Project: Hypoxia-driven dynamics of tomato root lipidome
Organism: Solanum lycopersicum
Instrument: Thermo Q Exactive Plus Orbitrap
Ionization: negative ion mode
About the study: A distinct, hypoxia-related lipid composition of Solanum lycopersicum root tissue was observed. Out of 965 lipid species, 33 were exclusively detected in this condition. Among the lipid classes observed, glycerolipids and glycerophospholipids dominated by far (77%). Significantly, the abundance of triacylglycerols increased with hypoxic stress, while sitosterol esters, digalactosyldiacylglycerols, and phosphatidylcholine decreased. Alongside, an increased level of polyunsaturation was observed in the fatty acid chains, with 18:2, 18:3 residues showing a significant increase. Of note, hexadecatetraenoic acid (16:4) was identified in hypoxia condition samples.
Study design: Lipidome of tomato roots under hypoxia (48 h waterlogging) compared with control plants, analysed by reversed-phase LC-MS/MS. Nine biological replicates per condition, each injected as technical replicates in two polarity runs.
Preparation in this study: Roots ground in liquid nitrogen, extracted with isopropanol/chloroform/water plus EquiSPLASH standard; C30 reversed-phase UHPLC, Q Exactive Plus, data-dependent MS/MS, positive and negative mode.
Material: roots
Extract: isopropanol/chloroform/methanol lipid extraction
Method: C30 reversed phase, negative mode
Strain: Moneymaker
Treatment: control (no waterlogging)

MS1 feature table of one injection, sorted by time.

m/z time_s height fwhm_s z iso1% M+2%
218.8776 1405 2.0e5 22 - - -
200.8583 1405 1.8e5 18 - - -
187.8881 1405 1.3e5 50 - - -
336.8559 1405 1.0e5 19 1 20 -
115.9152 1405 9.8e4 22 - - -
158.9691 1405 8.7e4 21 - - -
330.8574 1405 7.7e4 13 - - -
115.9160 1405 7.4e4 14 - - -
303.8987 1405 6.4e4 18 - - -
930.7263 1405 5.8e4 10 1 67 -
201.8585 1405 5.8e4 13 - - -
206.8503 1405 5.1e4 15 - - -
162.8925 1406 2.6e5 52 - - -
224.8800 1406 2.1e5 34 - - -
136.8905 1406 1.3e5 16 - - -
248.9605 1406 1.3e5 36 - - -
188.8872 1406 1.3e5 26 - - -
134.9206 1406 1.0e5 10 - - -
334.8550 1406 8.4e4 19 - - -
199.8505 1406 7.4e4 16 - - -
335.8563 1406 6.5e4 10 - - -
256.9064 1406 5.8e4 13 - - -
196.8784 1406 5.7e4 23 - - -
144.9284 1406 5.7e4 10 - - -
210.8482 1406 5.1e4 16 - - -
209.8495 1406 4.8e4 18 - - -
158.8923 1408 1.1e5 31 - - -
158.9818 1408 8.6e4 13 - - -
204.8821 1408 7.6e4 21 - - -
183.8972 1408 7.0e4 55 - - -
212.8492 1408 7.0e4 19 - - -
288.8651 1408 5.4e4 33 - - -
116.9309 1408 5.1e4 18 - - -
116.8868 1408 5.0e4 25 - - -
724.6467 1410 3.4e5 8 1 51 17
838.6315 1410 2.4e5 9 1 56 18
792.6340 1410 1.2e5 6 1 73 -
219.1751 1415 6.8e4 6 - - -
112.9458 1418 9.6e4 3 - - -
952.7382 1418 9.3e4 7 1 56 18
899.7024 1418 8.1e4 10 - - -
883.6676 1419 3.3e5 8 1 60 21
898.7000 1419 1.1e5 7 - - -
127.0388 1420 8.2e4 5 - - -
975.5639 1423 1.1e5 9 1 62 31
974.5644 1424 5.5e4 9 - - -
100.9245 1427 2.1e5 7 - - -
112.9977 1427 7.3e4 13 - - -
111.0075 1427 6.4e4 181 - - -
383.2596 1428 4.5e5 29 1 25 5
121.0282 1428 2.9e5 35 - - -
780.6343 1428 2.4e5 8 1 53 -
415.2243 1428 2.1e5 31 - - -
112.9799 1428 1.6e5 14 - - -
127.0388 1428 9.4e4 10 - - -
551.1991 1430 2.6e5 26 1 31 -
597.1892 1430 2.6e5 26 1 33 12
643.1789 1430 1.4e5 22 1 46 -
407.1691 1430 9.7e4 26 - - -
438.2094 1430 6.5e4 24 - - -
112.9881 1431 1.9e5 20 - - -
130.9278 1431 1.8e5 26 - - -
912.6708 1431 1.2e5 10 1 61 -
101.9228 1431 8.1e4 24 - - -
173.9254 1431 7.8e4 27 - - -
176.9125 1431 6.9e4 26 - - -
210.8484 1431 6.1e4 19 - - -
158.9106 1431 5.2e4 27 - - -
113.9249 1433 4.9e5 14 - - -
133.9224 1433 4.0e5 26 1 13 -
145.0496 1433 3.7e5 21 - - -
145.9302 1433 2.1e5 27 - - -
118.9352 1433 1.1e5 23 - - -
127.0387 1433 1.0e5 6 - - -
871.6673 1435 9.2e4 10 - - -
112.9976 1435 8.7e4 14 - - -
192.8898 1435 8.0e4 21 - - -
343.8525 1435 7.5e4 27 - - -
158.9089 1435 5.4e4 22 - - -
416.2277 1435 4.9e4 30 - - -
792.6344 1436 5.3e5 10 1 44 12
134.8935 1436 3.5e5 23 - - -
142.9279 1436 3.1e5 26 - - -
838.6240 1436 3.1e5 8 1 50 20
113.0229 1436 2.9e5 8 - - -
437.2061 1436 2.3e5 24 - - -
236.0828 1436 2.1e5 638 - - -
112.9444 1436 1.7e5 8 - - -
115.9237 1436 8.0e4 23 - - -
251.8854 1436 7.0e4 23 - - -
101.9401 1436 5.8e4 26 - - -
115.9406 1436 5.1e4 24 - - -
114.9328 1438 3.4e5 16 - - -
101.9324 1438 3.1e5 26 - - -
583.1366 1438 7.1e4 21 1 48 -
115.9596 1438 6.4e4 19 - - -
124.9902 1438 6.2e4 27 - - -
196.8784 1438 5.5e4 21 - - -
159.0390 1438 5.4e4 30 - - -
483.1959 1438 5.1e4 23 - - -
107.9250 1438 4.9e4 202 - - -
156.9801 1439 5.2e5 27 - - -
100.9246 1439 3.1e5 21 1 6 25
216.8793 1439 2.7e5 23 - - -
341.8575 1439 2.2e5 23 - - -
218.8776 1439 1.9e5 21 - - -
148.9178 1439 1.9e5 821 - - -
160.8917 1439 1.5e5 26 - - -
187.8881 1439 1.5e5 24 - - -
156.8939 1439 1.4e5 24 - - -
134.9207 1439 1.1e5 23 - - -
189.8883 1439 9.9e4 23 - - -
336.8560 1439 9.6e4 23 - - -
158.9678 1439 7.1e4 22 - - -
157.9001 1439 6.9e4 24 - - -
334.8551 1439 6.6e4 21 - - -
194.8827 1439 5.7e4 21 - - -
338.8580 1439 5.7e4 19 - - -
115.8797 1439 5.5e4 27 - - -
214.9090 1439 4.8e4 19 - - -
206.8503 1439 4.8e4 21 - - -
222.8779 1441 4.8e5 23 - - -
220.8772 1441 3.0e5 23 - - -
258.9009 1441 2.8e5 21 - - -
112.9459 1441 2.1e5 13 - - -
112.9808 1441 2.0e5 23 - - -
190.8877 1441 1.9e5 23 - - -
160.9174 1441 1.6e5 23 - - -
200.8583 1441 1.6e5 19 - - -
159.8929 1441 1.5e5 26 - - -
188.8872 1441 1.3e5 24 - - -
353.2126 1441 1.2e5 32 1 25 -
210.9160 1441 9.6e4 21 - - -
127.0388 1441 9.2e4 8 - - -
186.8874 1441 8.3e4 23 - - -
119.9231 1441 8.1e4 16 - - -
257.9087 1441 7.6e4 19 - - -
299.9193 1441 7.5e4 24 - - -
180.8833 1441 6.1e4 24 - - -
100.9448 1441 6.1e4 24 - - -
209.8494 1441 6.1e4 18 - - -
333.8563 1441 5.8e4 21 - - -
233.9305 1441 5.8e4 26 - - -
677.5521 1441 5.8e4 8 - - -
322.7980 1441 5.3e4 16 - - -
284.8673 1441 5.3e4 24 - - -
271.0162 1441 5.2e4 23 - - -
288.8651 1441 5.1e4 24 - - -
241.8565 1441 5.0e4 19 - - -
196.8539 1441 5.0e4 19 - - -
170.8324 1441 4.9e4 15 - - -
135.8937 1441 4.9e4 21 - - -
118.9229 1443 5.0e5 21 - - -
189.9205 1443 3.0e5 27 - - -
342.8553 1443 2.4e5 24 - - -
162.8925 1443 2.3e5 24 - - -
112.9803 1443 2.1e5 27 - - -
224.8800 1443 1.9e5 21 - - -
221.8785 1443 1.8e5 21 - - -
213.9103 1443 1.5e5 21 - - -
136.8905 1443 1.3e5 21 - - -
184.8891 1443 1.2e5 24 - - -
164.8945 1443 9.7e4 24 - - -
158.8923 1443 9.6e4 14 - - -
180.9725 1443 9.0e4 24 - - -
206.8828 1443 8.9e4 24 - - -
236.9302 1443 8.7e4 19 - - -
332.8268 1443 8.4e4 19 - - -
319.8729 1443 6.9e4 13 - - -
115.9155 1443 6.7e4 21 - - -
160.9902 1443 6.6e4 26 - - -
335.8563 1443 6.4e4 18 - - -
330.8572 1443 6.2e4 21 - - -
259.9009 1443 6.2e4 19 - - -
199.8505 1443 5.9e4 21 - - -
203.8832 1443 5.7e4 26 - - -
160.9346 1443 5.1e4 19 - - -
329.9020 1443 4.9e4 21 - - -
177.8838 1443 4.9e4 21 - - -
173.8683 1443 4.7e4 19 - - -
219.8783 1444 3.0e5 23 - - -
113.0230 1444 2.8e5 11 - - -
248.9605 1444 2.0e5 19 - - -
131.9145 1444 1.4e5 26 - - -
161.8931 1444 9.9e4 26 - - -
148.9380 1444 9.5e4 29 - - -
340.8598 1444 9.1e4 26 - - -
290.8659 1444 7.8e4 26 - - -
814.6336 1444 7.6e4 11 1 56 -
112.9914 1444 5.6e4 14 - - -
303.8987 1444 5.5e4 16 - - -
102.9322 1444 5.5e4 28 - - -
287.8664 1444 4.8e4 26 - - -
234.9293 1444 4.7e4 23 - - -
228.9056 1446 1.1e5 29 - - -
204.8821 1446 5.7e4 26 - - -
158.9900 1446 5.2e4 28 - - -
178.8826 1446 4.8e4 23 - - -
928.7020 1447 2.7e5 9 1 58 22
754.6573 1447 2.5e5 8 1 35 -
